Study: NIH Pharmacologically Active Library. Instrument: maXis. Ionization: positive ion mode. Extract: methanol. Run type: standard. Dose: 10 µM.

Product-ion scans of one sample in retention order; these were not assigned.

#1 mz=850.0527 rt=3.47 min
* 104.9700  23
* 154.9931  25
* 159.1185  25
* 232.9614  28
* 266.9308  28
* 299.9312  27
* 308.8515  25
* 319.9320  27
* 414.9287  24
* 458.0094  31
* 563.9649  26
* 564.9689  27
* 583.9779  23
* 640.3513  33
* 655.9659  43
* 675.3619  37
* 675.9825  56
* 694.9391  23
* 696.9710  24
* 807.5117  26
* 807.9983  100
* 809.0020  26

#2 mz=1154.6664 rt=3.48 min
* 51.0694  10
* 155.0749  11
* 239.0918  21
* 340.2074  12
* 403.3149  10
* 406.1538  19
* 407.1611  10
* 509.4380  13
* 551.3892  10
* 555.3547  10
* 561.1859  10
* 574.4269  10
* 595.3971  22
* 595.4304  10
* 613.4075  11
* 771.1348  12
* 771.4945  100
* 771.5895  11
* 772.5049  55
* 816.7681  10
* 943.9930  17
* 946.6059  11

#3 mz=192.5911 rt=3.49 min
* 60.0864  49
* 75.0028  46
* 88.0051  56
* 90.0671  47
* 113.1087  97
* 114.1170  47
* 118.0647  52
* 132.0821  49
* 136.0851  44
* 139.0532  82
* 140.0587  54
* 140.0914  44
* 155.0476  50
* 165.0663  52
* 176.0669  58
* 177.0590  66
* 178.0604  100
* 179.0770  49
* 183.0291  86
* 184.0249  61
* 184.0441  44
* 185.0304  44

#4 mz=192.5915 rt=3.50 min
* 96.0763  15
* 107.1385  20
* 113.1092  27
* 116.9838  16
* 123.0558  16
* 125.0442  16
* 127.0530  19
* 129.9839  20
* 136.0852  18
* 137.0388  16
* 139.0570  100
* 140.0461  30
* 150.0542  26
* 152.0643  20
* 156.9693  17
* 160.1043  18
* 165.0680  16
* 177.0534  52
* 178.0636  31
* 180.0799  16
* 183.0234  37
* 184.0272  19

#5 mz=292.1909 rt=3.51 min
* 93.0897  51
* 93.9752  64
* 99.0506  42
* 102.0924  38
* 109.0318  48
* 115.0651  57
* 123.1192  62
* 126.0544  41
* 135.0933  49
* 145.0484  100
* 146.0498  52
* 147.0231  23
* 164.0340  38
* 171.0225  57
* 198.9211  33
* 201.9445  23
* 202.1133  78
* 216.1242  46
* 227.1319  49
* 228.1173  39
* 237.0835  57
* 245.1494  53

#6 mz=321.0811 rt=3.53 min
* 70.8828  34
* 100.0873  47
* 102.0924  42
* 115.1120  40
* 123.0403  42
* 124.0712  39
* 126.0544  55
* 142.0155  40
* 159.0669  48
* 160.0161  49
* 167.0840  48
* 185.9249  38
* 193.0893  34
* 194.0893  39
* 227.1714  35
* 245.9820  36
* 261.0680  33
* 263.0397  41
* 270.1695  36
* 274.0240  100
* 275.0196  34
* 276.0262  98

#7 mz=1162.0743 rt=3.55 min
* 145.0509  24
* 181.0547  26
* 239.0907  34
* 241.0654  100
* 242.0667  58
* 243.1062  23
* 257.0605  17
* 303.9150  22
* 305.1133  18
* 376.0643  21
* 484.8114  17
* 581.3788  21
* 587.7016  19
* 640.7945  26
* 746.7582  21
* 783.7095  22
* 798.0829  26
* 805.5729  21
* 813.7278  27
* 814.3638  20
* 865.5566  17
* 905.2147  20

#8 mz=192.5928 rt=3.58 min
* 54.0531  40
* 74.0013  31
* 107.9600  38
* 113.1072  27
* 114.0468  33
* 114.0936  28
* 114.1106  28
* 117.0333  25
* 123.0271  31
* 139.0567  65
* 151.0538  36
* 155.0625  36
* 159.0131  34
* 159.0307  26
* 162.1303  27
* 167.0685  27
* 177.0566  37
* 178.0692  48
* 179.0667  37
* 183.0276  100
* 184.0247  50
* 188.0232  34

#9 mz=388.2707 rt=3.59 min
* 95.0820  34
* 109.0668  39
* 113.0616  42
* 121.1003  36
* 123.1195  40
* 125.0944  61
* 127.0772  100
* 133.1042  28
* 149.0243  34
* 149.1314  38
* 151.1118  35
* 156.1378  53
* 161.1273  27
* 202.1070  36
* 221.1117  59
* 255.0748  32
* 256.1848  38
* 271.1726  36
* 284.1864  39
* 300.2139  58
* 301.2132  29
* 346.2180  37

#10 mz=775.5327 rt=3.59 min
* 164.9069  13
* 300.2165  14
* 307.1783  15
* 340.2534  14
* 398.2858  30
* 416.2997  20
* 417.3068  20
* 444.2990  20
* 445.3076  16
* 460.2995  21
* 462.3003  20
* 474.8887  14
* 528.3471  14
* 546.3578  14
* 556.3925  12
* 574.3911  71
* 575.3926  100
* 577.4020  13
* 602.3859  30
* 603.3964  17
* 655.1063  14
* 694.9915  16

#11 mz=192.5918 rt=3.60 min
* 72.9096  14
* 87.9024  17
* 104.9537  15
* 105.9777  16
* 109.0380  19
* 110.8536  13
* 113.1074  100
* 115.0569  14
* 127.0260  13
* 128.0645  15
* 134.9799  15
* 139.0584  89
* 140.0462  13
* 148.0869  20
* 151.8083  13
* 161.0133  16
* 166.0641  30
* 177.0560  17
* 178.0620  19
* 183.0268  55
* 184.0297  17
* 187.0289  35

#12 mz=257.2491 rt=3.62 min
* 91.0311  49
* 124.9930  45
* 141.0069  55
* 156.1027  45
* 163.1710  5
* 167.0762  100
* 168.9259  45
* 183.0944  47
* 184.1121  46
* 185.1231  47
* 195.1079  59
* 195.9344  48
* 198.9099  58
* 202.9469  41
* 210.1289  42
* 212.1127  17
* 213.9253  29
